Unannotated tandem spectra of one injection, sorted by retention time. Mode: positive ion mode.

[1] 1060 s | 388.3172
370.3614 100.0;
371.2493 84.4;
269.3072 69.4;
303.0954 18.4;
374.3774 17.4;
353.3430 16.7;
328.0714 16.0;
311.3483 15.7;
332.2082 15.3;
331.2867 14.7;
153.1528 14.3;
329.1100 13.2;
343.2205 13.0;
227.2279 12.2

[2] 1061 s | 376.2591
358.3814 100.0;
320.2450 86.6;
359.3316 66.1;
293.3067 40.5;
290.8524 24.9;
302.2186 23.8;
316.1760 22.3;
294.3078 21.5;
319.2077 20.2;
321.0930 19.1;
216.1888 17.7;
341.3625 17.1;
217.2125 13.6;
262.3008 13.6

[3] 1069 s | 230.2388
212.2051 100.0;
213.1413 73.9;
195.2209 37.6;
133.0053 36.7;
175.2272 35.5;
201.1662 29.6;
157.0776 27.1;
172.0849 21.3;
177.0009 21.1;
147.1168 20.1;
145.9952 17.7;
203.1624 15.7;
188.1759 15.6;
155.1842 15.4

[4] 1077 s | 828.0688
454.0351 100.0;
339.9298 57.2;
811.1342 44.0;
741.6306 22.5;
726.6395 19.2;
628.6763 18.0;
222.0145 16.1;
810.2145 12.8;
812.1432 11.8;
727.7077 10.7;
769.5642 8.0;
629.7701 7.3;
792.3958 7.0;
741.0056 6.8

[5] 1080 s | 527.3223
510.3755 100.0;
191.0837 59.7;
454.1830 52.1;
398.2070 42.7;
509.4764 17.2;
484.4140 4.2;
148.9650 4.1;
439.3038 3.7;
163.1212 3.7;
135.0694 3.6;
397.3239 3.6;
452.3508 2.7;
469.4680 2.6;
442.3537 2.6

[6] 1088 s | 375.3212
319.1069 100.0;
188.0477 99.0;
172.1771 97.7;
135.0707 60.9;
316.2289 41.6;
107.0062 39.9;
125.0259 35.2;
357.2994 34.2;
170.1435 32.8;
155.1255 30.0;
93.0560 27.1;
153.0723 25.0;
142.0749 19.7;
109.0482 17.8

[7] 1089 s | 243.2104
173.1053 100.0;
187.1117 94.9;
201.1328 57.0;
161.0782 56.2;
159.0703 50.4;
215.1009 43.1;
145.0334 41.1;
147.0707 37.4;
175.1852 24.6;
131.0398 24.4;
135.0322 20.9;
133.0623 18.8;
121.1182 15.4;
149.1561 12.7

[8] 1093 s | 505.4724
488.3065 100.0;
278.1632 93.2;
364.2797 57.0;
487.3340 39.7;
243.2651 19.4;
261.2021 15.9;
363.2673 10.8;
424.3151 9.9;
447.3576 9.8;
460.4613 8.0;
445.3537 7.8;
429.3703 5.9;
489.1947 5.8;
322.3223 5.7

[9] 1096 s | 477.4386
250.2142 100.0;
128.9535 15.8;
477.4376 12.3;
243.1336 10.1;
275.0535 7.2;
460.9050 6.9;
150.1860 6.7;
437.8535 6.5;
474.8729 6.0

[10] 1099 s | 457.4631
229.2358 100.0;
228.2323 49.8;
230.2385 43.4;
325.1629 7.6;
128.9541 6.2;
145.1513 5.8;
391.0012 5.8;
159.8140 5.3;
90.8725 5.1

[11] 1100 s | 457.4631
229.1712 100.0;
230.1676 53.8;
228.1684 53.4

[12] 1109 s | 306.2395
289.2452 100.0;
251.0803 84.0;
288.2935 54.6;
123.0951 15.6;
179.2258 15.2;
270.3268 11.9;
164.1284 11.2;
260.2946 11.0;
250.2173 10.3;
165.1425 9.2;
290.3216 9.2;
271.2958 9.1;
261.1883 9.1;
109.1188 8.9

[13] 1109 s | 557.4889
418.3676 100.0;
330.1156 93.0;
327.7164 38.7;
216.9923 29.2;
119.9885 28.5;
99.0455 26.5;
365.0750 26.4

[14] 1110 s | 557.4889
540.4871 100.0;
418.3552 92.9;
330.1722 65.0;
539.4820 56.3;
329.2627 32.8;
419.4409 29.8;
306.3337 26.0;
443.4271 19.6;
500.4669 17.7;
445.4246 17.2;
465.3347 16.4;
279.2607 15.9;
497.2398 15.8;
331.1571 15.2

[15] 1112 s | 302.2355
285.2145 100.0;
267.3148 23.1;
284.2302 17.3;
201.1378 5.1;
180.0820 3.2;
232.1817 2.9;
259.9894 2.6;
190.1536 2.1;
121.0451 2.0;
175.1583 1.9;
286.2271 1.9;
243.2704 1.9;
166.0626 1.8;
179.0519 1.7

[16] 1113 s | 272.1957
244.2517 100.0;
159.1434 88.6;
216.1107 58.4;
212.2649 38.8;
237.2956 38.3;
230.0706 28.1;
128.8438 27.8;
217.0201 26.7;
115.0716 21.6;
196.0910 18.2;
99.0023 15.3;
149.0780 13.5;
147.0944 13.2;
114.1058 12.9

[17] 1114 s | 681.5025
663.5493 100.0;
651.7463 90.0;
454.2909 85.8;
593.4839 77.2;
322.2598 76.4;
623.4220 64.5;
621.4567 57.1;
638.2966 52.8;
519.2879 52.3;
583.6658 51.6;
471.4417 50.6;
356.9023 46.8;
646.5005 46.7;
618.2122 46.0

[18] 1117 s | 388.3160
388.3178 100.0;
300.2311 20.8;
111.9214 18.6;
348.8291 7.3;
128.9542 7.2;
284.9529 6.3;
311.7532 6.3;
345.6990 6.3;
203.1774 6.1;
95.9344 5.7;
370.2995 5.7;
113.0148 5.6

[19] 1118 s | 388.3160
371.3558 100.0;
370.3109 63.9;
269.3207 30.9;
332.2145 27.0;
267.1772 23.1;
328.2453 21.2;
311.3154 16.1;
274.2662 13.9;
372.3492 9.6;
333.1604 9.5;
356.4261 9.1;
353.2947 8.6;
239.2347 8.4;
153.1834 8.1

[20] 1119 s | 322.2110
305.2815 100.0;
304.2668 78.6;
287.2733 14.9;
261.2138 13.7;
262.2463 9.7;
263.3080 8.8;
294.2276 8.8;
286.1707 8.7;
264.2664 8.5;
280.2917 7.9;
221.0739 7.9;
195.1750 6.6;
123.0139 6.4;
205.1433 6.4

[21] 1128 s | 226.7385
209.1591 100.0;
191.1597 45.7;
210.1844 7.2;
156.1550 5.4;
128.1441 4.4;
167.1656 3.5;
142.0224 3.4;
208.2432 2.9;
125.0648 2.5;
153.1288 2.1;
95.1047 1.9;
139.1827 1.7;
111.0873 1.5;
151.1181 1.5

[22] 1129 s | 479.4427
479.4375 100.0;
251.2136 57.9;
252.2160 36.6;
250.2155 31.5;
461.4312 21.0;
420.4365 9.6;
419.2628 9.1;
462.5069 6.5;
421.3871 6.4;
367.1526 3.9;
433.4893 3.1;
423.4147 2.6;
273.0846 2.2;
422.2346 1.8

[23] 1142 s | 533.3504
488.3842 100.0;
515.5188 45.1;
516.5527 19.4;
487.4659 19.2;
432.3081 16.4;
489.3733 8.3;
473.3999 8.0;
475.4192 7.7;
413.3922 6.5;
251.2660 5.9;
524.6929 5.8;
525.5154 5.7;
431.3611 5.2;
514.5703 4.4

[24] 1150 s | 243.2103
173.1218 100.0;
187.1434 84.6;
159.1158 49.4;
201.1750 48.5;
161.1528 48.4;
145.1159 45.8;
215.1756 44.0;
147.0822 40.1;
135.0845 23.4;
131.0592 21.3;
133.0370 20.4;
121.1076 19.9;
149.0742 15.4;
109.1376 9.6

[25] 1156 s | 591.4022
533.3912 100.0;
471.2898 13.3;
574.5172 10.9;
573.5936 10.8;
532.6175 9.3;
531.5240 4.4;
528.2985 2.6;
490.4545 2.5;
363.2018 2.4;
472.3447 2.2;
265.2739 2.0;
555.4629 2.0;
341.0682 1.9;
465.3589 1.9

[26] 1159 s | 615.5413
503.4782 100.0;
476.4573 28.1;
504.4952 17.2;
502.4820 15.4;
477.4424 5.5;
460.4977 4.1;
475.3736 3.9;
140.1388 3.9;
461.4729 3.8;
598.5824 3.4;
364.3710 2.5;
415.3182 2.0;
390.2813 2.0;
557.2896 1.6

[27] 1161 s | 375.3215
188.1018 100.0;
172.0661 92.4;
319.1321 43.5;
216.1243 42.0;
142.1136 37.6;
155.0326 34.6;
357.3410 33.9;
217.2305 26.2;
170.0520 14.5;
109.0707 14.0;
124.9884 13.7;
135.0439 13.0;
171.1538 12.0;
173.1544 11.8

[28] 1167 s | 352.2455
335.3923 100.0;
194.0943 36.0;
306.3056 35.7;
193.1157 23.2;
165.1501 16.4;
292.3224 11.0;
294.2703 10.6;
210.2493 10.2;
316.2801 9.8;
324.3440 8.7;
238.1847 8.6;
310.3632 8.5;
293.2854 7.8;
320.3633 7.4

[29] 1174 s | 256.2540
239.2098 100.0;
221.2015 50.3;
238.2525 11.7;
220.2239 7.7;
219.2144 7.1;
200.2393 2.3;
150.1312 2.1;
157.0766 2.1;
172.1819 2.0;
128.0508 1.8;
137.0781 1.8;
164.1106 1.7;
143.1177 1.7;
165.0991 1.6

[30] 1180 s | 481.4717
340.2925 100.0;
339.2890 11.8;
228.2314 5.5;
121.1012 2.8;
135.1162 2.6;
266.2573 2.5;
97.1006 2.4;
111.1165 2.1;
123.1164 2.1;
248.2451 2.1;
95.0851 2.0;
109.1014 1.9;
309.2960 1.8;
407.3094 1.7

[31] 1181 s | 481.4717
340.3145 100.0;
254.2208 64.7;
228.2063 29.1;
463.4351 17.6;
339.3082 14.8;
421.4141 3.3;
464.4219 3.3;
341.3689 1.8;
237.1881 1.7;
407.3411 1.6;
423.3718 1.6;
465.4769 1.4;
219.1820 1.2

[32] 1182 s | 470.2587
217.0230 100.0;
452.5115 26.9;
453.5522 20.2;
276.3051 11.5;
425.3720 6.3;
410.3662 6.2;
351.3089 5.4;
343.3475 5.4;
407.4977 5.2;
415.3618 5.0;
350.2883 4.8;
424.4403 4.6;
277.3069 4.5;
381.4100 4.4

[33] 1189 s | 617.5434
617.5445 100.0;
140.1434 25.8;
141.1468 21.1;
504.4178 14.0;
462.4178 10.4;
477.4044 9.6;
505.4193 9.5;
503.4178 8.8;
463.4214 7.2;
478.4092 6.9;
461.4143 5.7;
142.1499 5.7;
476.4034 4.0;
502.4172 2.6

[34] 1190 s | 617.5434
504.4838 100.0;
505.5820 84.5;
503.5438 35.5;
477.5547 25.0;
478.5137 20.1;
463.5110 8.0;
502.6064 7.8;
476.5601 6.8;
599.4974 5.9;
506.5694 5.5;
462.5485 5.5;
365.3057 5.4;
533.1151 4.6;
581.4902 4.0

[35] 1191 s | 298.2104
298.2133 100.0;
280.2813 51.9;
281.2106 10.2;
263.2303 4.5;
220.2513 3.3;
262.2549 2.6;
123.1090 1.7;
252.2100 1.7;
125.1508 1.1;
177.0790 1.1;
218.7913 1.0;
127.0285 1.0;
240.2447 1.0;
245.2366 0.8

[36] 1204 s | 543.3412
485.3242 100.0;
487.1437 42.8;
526.3395 29.6;
416.7212 23.5;
283.2085 19.5;
525.3730 17.1;
404.3961 12.7;
535.1170 11.1;
483.4203 9.3;
431.5114 8.9;
429.3087 8.6;
311.2662 8.6;
480.3692 8.5;
488.3424 7.9

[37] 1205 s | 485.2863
133.0006 100.0;
351.2252 49.4;
243.2401 28.2;
467.4442 21.2;
169.0797 15.0;
333.2897 13.9;
146.9932 11.5;
242.3076 9.3;
187.0174 8.6;
285.1295 6.9;
335.2375 6.9;
151.0760 4.8;
353.3040 4.7;
468.4690 4.6

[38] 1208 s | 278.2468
278.2494 100.0;
261.2213 59.0;
243.2106 23.3;
149.1327 6.6;
109.1012 6.5;
123.1169 6.2;
163.1481 5.7;
137.1328 5.5;
95.0854 5.4;
135.1164 4.2;
219.2105 4.0;
177.1636 3.1;
173.1328 3.1;
187.1486 3.1

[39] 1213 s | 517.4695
517.4656 100.0;
499.4629 40.6;
500.5061 34.4;
459.3566 28.7;
432.2936 18.2;
457.3794 11.7;
430.3822 10.9;
405.2926 8.6;
482.4702 8.1;
473.3794 7.8;
276.3001 7.7;
458.2813 7.5;
373.3443 7.0;
445.1378 6.8

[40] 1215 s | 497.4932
255.1754 100.0;
479.4226 94.7;
256.2378 58.7;
243.2470 40.6;
242.2487 37.8;
480.4271 33.1;
244.2466 30.1;
437.3699 28.5;
184.0178 19.6;
441.2828 19.0;
409.3594 12.6;
413.2384 11.9;
481.3778 10.8;
339.2770 8.2

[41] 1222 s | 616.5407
616.5406 100.0;
140.1434 11.1;
503.4145 6.8;
504.4162 6.0;
141.1467 5.9;
477.4054 3.4;
461.4138 2.8;
462.4175 2.7;
476.4022 2.3;
502.4167 2.2;
460.4138 0.7;
475.4020 0.7;
601.5164 0.6;
128.9540 0.5

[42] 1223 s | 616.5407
504.5027 100.0;
503.5101 62.0;
561.2548 29.8;
477.5212 18.9;
476.4878 18.4;
502.5137 14.9;
599.5063 10.1;
505.5324 7.6;
140.1205 6.3;
462.5453 5.1;
598.3638 3.6;
475.4671 3.6;
532.3799 3.4;
601.6678 2.9

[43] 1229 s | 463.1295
445.4145 100.0;
446.1710 45.1;
427.3597 20.8;
444.3531 20.2;
403.4020 19.2;
420.4098 9.0;
363.3601 9.0;
377.7681 8.9;
193.0113 7.9;
407.2274 7.3;
333.3377 7.0;
305.2208 6.8;
375.3849 6.6;
405.3960 6.4

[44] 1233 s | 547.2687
491.2525 100.0;
529.4221 47.3;
530.5132 36.4;
489.3290 14.0;
490.4450 13.5;
220.9986 13.0;
293.2423 12.6;
462.3901 11.6;
528.7445 8.0;
487.4753 7.2;
164.8070 7.1;
515.5007 6.0;
488.4654 5.7;
517.4857 5.5

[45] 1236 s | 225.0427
207.1565 100.0;
208.9834 65.4;
208.1310 17.3;
211.2120 17.0;
189.2326 12.5;
164.8910 8.8;
161.1273 7.1;
183.0626 6.6;
197.1461 6.0;
153.1779 5.4;
155.1321 4.9;
137.1646 3.9;
95.0466 3.8;
100.0744 3.6

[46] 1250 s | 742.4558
724.1828 100.0;
671.8323 66.8;
683.6357 59.5;
707.6414 58.5;
497.1008 57.3;
657.3953 55.8;
419.2526 52.2;
554.7166 45.7;
695.6389 43.9;
500.4036 42.4;
721.3719 39.1;
555.5151 37.9;
465.3715 34.2;
684.7332 33.8

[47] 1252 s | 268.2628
251.2293 100.0;
250.2200 40.0;
233.2103 36.0;
237.2217 34.2;
219.2558 20.1;
170.1438 15.6;
142.0244 15.1;
212.2430 13.3;
184.2302 12.6;
198.2122 11.9;
156.1567 8.8;
109.0197 8.0;
163.1406 8.0;
205.1908 7.1

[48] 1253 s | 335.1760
279.0788 100.0;
317.3277 50.0;
243.1589 27.6;
271.2003 23.8;
223.1333 19.1;
277.1174 8.2;
195.0227 6.5;
203.1390 4.3;
123.0158 4.1;
205.1881 4.1;
213.1988 3.9;
247.1943 3.8;
215.1174 3.8;
237.0629 3.6

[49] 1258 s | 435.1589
379.0742 100.0;
337.1556 40.4;
377.9234 39.3;
417.3240 37.0;
322.9618 24.5;
335.2114 15.5;
281.1623 11.0;
168.9642 10.7;
273.1867 9.0;
418.3444 8.9;
320.9849 8.5;
279.0432 7.0;
280.0913 6.2;
399.3835 5.8

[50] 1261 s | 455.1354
437.3534 100.0;
446.8109 44.0;
436.4763 25.3;
395.2398 24.1;
438.3140 21.2;
371.0676 16.8;
397.3628 15.8;
413.2288 13.3;
369.9967 13.0;
410.3643 12.6;
373.1125 12.4;
367.2336 11.8;
421.8808 9.3;
357.3577 9.2

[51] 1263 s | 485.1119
243.2393 100.0;
242.2113 77.4;
467.3967 63.8;
244.2340 23.8;
466.4229 22.1;
133.0583 21.6;
468.2939 19.6;
400.2137 15.6;
449.3707 15.3;
303.3261 14.0;
425.2701 14.0;
351.3153 12.5;
441.3163 9.9;
423.2024 8.7

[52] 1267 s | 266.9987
249.1618 100.0;
250.1431 43.2;
231.2261 20.8;
232.2830 17.4;
248.1760 14.4;
169.0846 10.6;
123.1047 8.8;
221.1479 7.5;
207.1884 6.2;
211.1062 6.0;
109.0486 5.9;
97.1104 5.2;
165.0537 5.0;
95.1062 4.7

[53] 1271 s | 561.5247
281.2465 100.0;
282.2257 51.3;
280.2272 45.7;
264.1826 15.8;
263.1523 8.8;
265.1999 6.9;
246.2451 6.7;
245.1591 3.8;
247.1810 2.7;
543.5220 2.3;
461.2033 1.2;
544.5247 1.2;
165.0912 1.2;
501.3311 1.2

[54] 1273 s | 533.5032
280.2289 100.0;
254.1968 50.3;
516.4874 12.0;
515.4774 11.6;
263.1514 8.0;
245.2844 7.4;
473.4910 5.4;
433.2744 4.4;
237.2275 3.9;
497.3282 3.3;
459.4324 2.9;
469.4333 2.9;
219.2198 2.7;
432.4165 2.6

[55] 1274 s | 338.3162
320.3962 100.0;
321.3721 45.8;
278.2496 37.4;
282.2593 25.7;
336.2723 23.6;
226.0907 21.6;
254.0535 21.6;
310.3303 15.7;
240.1382 14.9;
165.1848 14.9;
242.2500 13.3;
212.1648 11.6;
256.1325 11.0;
228.1865 10.1

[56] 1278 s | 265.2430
247.2260 100.0;
246.2216 31.6;
245.2209 10.3;
150.0569 9.9;
123.0853 9.1;
164.1720 8.2;
165.1512 8.1;
109.0287 7.7;
151.1682 7.6;
124.1016 7.3;
166.2141 6.3;
110.1269 6.0;
137.1480 5.7;
138.1209 5.4

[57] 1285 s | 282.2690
265.1924 100.0;
247.1754 38.2;
264.2125 15.8;
246.2101 5.8;
245.1571 3.6;
181.1346 1.8;
185.1170 1.6;
226.1699 1.5;
167.0789 1.5;
149.0709 1.4;
184.0999 1.3;
186.1200 1.3;
151.0515 1.3;
223.2779 1.3

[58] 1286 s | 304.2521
287.2709 100.0;
269.2462 18.7;
286.3576 9.6;
203.1760 6.7;
189.1796 4.6;
259.2582 3.3;
177.1453 2.5;
245.2312 2.2;
163.0967 2.1;
220.2101 1.7;
191.1936 1.6;
149.1117 1.6;
171.1452 1.4;
288.0527 1.3

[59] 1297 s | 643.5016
643.5008 100.0;
531.3759 42.8;
445.3157 11.0;
557.4402 7.0;
489.3773 2.9;
475.3148 2.6;
501.3785 1.3;
378.2610 1.2;
377.2515 1.0;
625.4811 0.5;
587.4388 0.5;
628.4739 0.5

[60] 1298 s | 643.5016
531.4333 100.0;
557.5605 12.7;
445.3824 10.7;
643.5082 7.7;
378.3061 3.9;
501.4320 3.4;
475.4612 3.2;
489.4154 2.3;
613.5590 2.3;
625.6487 1.1;
377.3299 1.1;
364.1696 1.0

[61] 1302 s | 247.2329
229.2062 100.0;
177.1609 62.4;
149.1328 55.9;
163.0396 54.7;
151.0596 53.9;
124.0541 50.6;
135.0311 41.4;
191.1874 36.7;
219.2178 31.2;
162.0829 29.3;
121.0471 27.1;
176.1513 24.4;
137.1129 23.8;
136.1711 23.1

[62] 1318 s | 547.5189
280.2165 100.0;
268.2296 36.1;
263.1721 10.5;
530.4011 6.1;
529.4768 5.7;
245.1602 5.6;
443.3591 2.8;
487.2769 2.7;
251.2627 2.5;
461.3310 1.9;
489.3575 1.7;
447.3564 1.0

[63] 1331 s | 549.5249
281.2062 100.0;
280.2079 52.1;
282.2294 51.5;
269.2259 30.3;
268.2801 20.4;
531.4824 17.4;
270.3223 14.8;
264.2405 11.3;
532.7549 6.0;
464.2260 5.1;
246.1895 5.0;
263.2321 5.0;
245.2568 4.3;
486.3509 3.8

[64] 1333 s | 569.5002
551.5459 100.0;
552.5287 60.2;
465.2745 58.7;
483.5384 50.6;
302.2868 50.1;
509.2066 40.0;
553.4600 35.5;
484.2873 33.6;
485.0766 29.3;
173.1862 26.7;
561.2245 26.1;
469.3224 25.4;
481.4764 25.1;
525.4405 24.2

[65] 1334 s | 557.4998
540.5043 100.0;
539.4561 60.6;
471.9507 20.1;
522.4648 18.8;
514.8710 14.7;
499.3945 14.1;
513.3488 14.0;
383.3187 12.2;
500.1956 11.7;
281.3145 11.2;
279.0875 9.6;
482.3695 9.3;
548.9147 9.2;
237.1816 8.4

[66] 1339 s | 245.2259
175.0955 100.0;
161.0684 96.4;
189.1184 77.1;
147.0513 70.5;
163.0852 69.5;
149.0305 59.3;
133.0122 52.2;
217.2413 40.9;
135.0288 31.8;
121.0227 30.2;
203.1550 28.6;
119.0076 21.1;
123.0597 14.3;
137.1086 13.8

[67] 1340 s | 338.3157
128.9535 100.0;
296.3319 60.8;
310.3083 36.2;
296.2995 34.2;
296.1544 33.7;
123.1157 30.2;
95.0857 30.0;
236.9306 29.0;
251.1670 28.0;
226.2176 27.9;
139.9258 26.0

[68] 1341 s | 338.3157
320.2712 100.0;
282.3150 24.5;
296.2186 19.9;
278.2155 18.5;
264.1453 16.6;
292.3086 15.7;
198.1708 11.6;
310.2701 11.5;
279.2717 10.3;
254.2502 8.6;
268.2405 8.4;
220.1977 7.8;
237.2771 7.3;
178.1892 6.8

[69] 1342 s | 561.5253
281.2909 100.0;
280.2514 63.6;
543.5813 57.6;
282.3425 49.4;
544.5931 45.1;
294.2778 11.3;
501.5052 11.2;
526.6388 9.7;
476.9243 7.5;
503.4724 6.2;
461.4417 5.8;
263.3067 5.6;
302.3160 5.6;
245.1516 5.0

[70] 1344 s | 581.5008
563.4981 100.0;
525.3303 49.8;
564.5596 40.1;
565.4062 28.9;
521.4865 28.8;
314.8288 21.6;
466.3797 20.8;
484.4130 16.0;
419.9318 14.9;
436.2990 14.8;
449.4886 14.6;
549.7327 14.5;
493.4875 13.7;
572.9763 13.6

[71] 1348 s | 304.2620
202.1306 100.0;
201.1272 44.3;
174.0994 18.6;
173.0961 12.0;
220.1411 6.3;
178.0947 3.7;
177.0907 3.7;
287.2370 3.0;
219.1376 2.2;
269.2256 1.7;
175.1118 1.5;
286.2245 1.4;
149.0592 1.4;
259.2410 1.2

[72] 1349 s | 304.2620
287.2650 100.0;
304.2647 33.9;
269.2520 18.1;
202.1488 13.6;
286.2963 10.2;
203.1692 8.1;
201.1156 6.8;
189.1761 5.4;
245.2899 3.0;
259.3179 2.9;
191.1939 2.7;
149.0511 2.7;
220.1554 2.3;
177.1407 2.2

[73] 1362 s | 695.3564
610.3634 100.0;
686.8149 15.2;
637.6716 11.8;
416.2236 8.8;
678.4652 7.3;
656.8866 7.1;
660.3509 7.0;
683.9452 6.4;
635.4685 6.0;
676.5841 5.5;
575.2679 5.0;
639.3714 4.8;
391.3762 3.8;
657.8630 3.7

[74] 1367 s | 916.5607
581.2427 100.0;
525.1801 50.8;
393.0864 27.5;
337.0237 16.9;
469.1172 9.1;
637.3052 7.7;
147.1168 3.7;
239.0468 2.8;
295.1090 1.6;
263.2367 1.1;
245.2261 1.1

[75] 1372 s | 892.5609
581.2423 100.0;
637.3054 30.6;
525.1797 22.8;
256.2632 12.2;
393.0861 6.4;
337.0237 2.1;
469.1182 1.5

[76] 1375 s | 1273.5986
581.2416 100.0;
525.1732 47.0;
637.3062 23.2;
526.1616 10.4;
393.0857 6.9;
573.7965 6.3;
431.3009 5.9;
633.7792 5.7;
352.1277 5.7;
363.3395 5.7;
246.0250 5.5;
1127.7889 5.5;
167.8909 5.2;
419.9149 4.8

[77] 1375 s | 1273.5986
637.3416 100.0;
581.2513 39.1;
525.2081 15.4;
469.1014 3.1

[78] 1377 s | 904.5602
581.2428 100.0;
637.3058 31.2;
525.1804 22.6;
393.0866 6.3;
268.2636 2.7;
337.0238 2.1;
469.1169 1.9

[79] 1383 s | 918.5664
639.3818 100.0;
638.4131 90.8;
637.4341 32.4;
280.2107 5.9;
281.2328 4.7;
582.3217 3.1;
583.3892 2.6;
282.2501 1.8;
264.2368 1.5;
640.3106 1.4;
263.1725 1.4;
581.4113 1.4

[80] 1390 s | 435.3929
171.0484 100.0;
418.3723 66.6;
154.0284 42.3;
417.4844 6.4;
400.3810 3.3;
109.0916 2.2;
379.2885 1.2;
401.3206 1.1;
419.2976 1.0

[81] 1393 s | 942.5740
581.2421 100.0;
637.3051 30.5;
525.1795 23.2;
393.0860 6.7;
337.0232 2.2;
469.1199 1.6;
289.2531 1.5

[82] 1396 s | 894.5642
639.3892 100.0;
638.4012 85.5;
637.3930 24.2;
659.4516 5.2;
582.3293 2.2;
583.3993 1.7;
581.3354 1.4;
257.3203 1.2;
640.4604 1.1

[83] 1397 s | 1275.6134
638.3864 100.0;
639.3889 66.1;
637.3532 56.6;
582.3350 49.9;
581.2942 37.5;
583.4212 23.7;
526.3273 21.2;
525.3478 14.9;
527.3083 8.3;
393.1290 2.6;
469.2594 2.5;
470.2256 1.8;
394.0904 1.5;
1190.6460 1.4

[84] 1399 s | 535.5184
280.2133 100.0;
518.9788 33.5;
256.1945 22.4;
517.4549 13.7;
503.1895 12.5;
268.2264 11.4;
263.1966 5.5;
281.0234 5.0;
490.3834 3.9;
475.3410 3.2;
245.2567 3.2;
489.4601 2.1;
279.2874 2.0;
527.5933 1.9

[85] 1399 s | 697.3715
581.2426 100.0;
525.1799 25.3;
637.3055 24.5;
188.9329 7.0;
357.8279 6.2;
387.3994 6.1;
189.8785 6.1;
612.1857 6.0;
464.2634 5.8;
417.9087 5.8;
510.7939 5.8;
251.8916 5.7;
110.0432 5.3;
232.2679 5.3

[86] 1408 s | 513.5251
257.2668 100.0;
258.2696 57.0;
256.2632 56.4;
466.1599 2.2;
139.9428 2.1;
155.9551 2.0;
287.8281 2.0;
452.2688 2.0;
388.9984 1.8;
331.3781 1.8;
328.7893 1.7

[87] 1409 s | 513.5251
257.2789 100.0;
258.2680 52.1;
256.2862 51.7;
259.1524 1.1

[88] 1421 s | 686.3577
669.3427 100.0;
431.1017 14.1;
546.5490 6.3;
184.0537 5.0;
430.1777 4.4;
429.3060 3.9;
670.1766 3.8;
583.6100 3.5;
667.7880 3.2;
588.5760 2.7;
621.3847 2.2;
568.4039 2.2;
459.5336 2.0;
574.3770 1.9

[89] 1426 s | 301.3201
283.2571 100.0;
284.2707 22.9;
189.0889 16.2;
217.2219 15.3;
245.2814 13.7;
259.2270 12.1;
175.1705 11.6;
241.2233 11.4;
149.0942 9.4;
255.1616 8.7;
173.1137 8.6;
135.1355 8.5;
231.2259 8.1;
203.1400 8.0

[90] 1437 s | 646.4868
534.3592 100.0;
518.4309 19.3;
631.5288 18.5;
599.5346 17.2;
475.4933 11.1;
541.5254 10.5;
492.4335 6.1;
517.4665 4.4;
560.5015 3.9;
574.4175 2.9;
628.5807 2.3;
542.3976 2.2;
632.5730 1.9;
535.4442 1.8

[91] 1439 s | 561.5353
543.4060 100.0;
544.4108 95.5;
294.2405 86.5;
306.3081 58.3;
501.3575 56.7;
282.2867 31.6;
280.3095 29.9;
295.1552 27.5;
525.4144 26.8;
445.3418 25.3;
502.7905 22.9;
503.5989 19.7;
268.2023 17.7;
341.1503 17.4

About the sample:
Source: Homo sapiens
Mass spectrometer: LTQ Orbitrap Velos
Preparation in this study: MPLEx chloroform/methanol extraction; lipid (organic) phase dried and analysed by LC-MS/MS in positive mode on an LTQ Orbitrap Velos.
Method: lipidomics, positive mode
Time: 18 hours
Material: Calu-3 2B4 cells
Treatment: MERS-CoV delta35 mutant infection
Study: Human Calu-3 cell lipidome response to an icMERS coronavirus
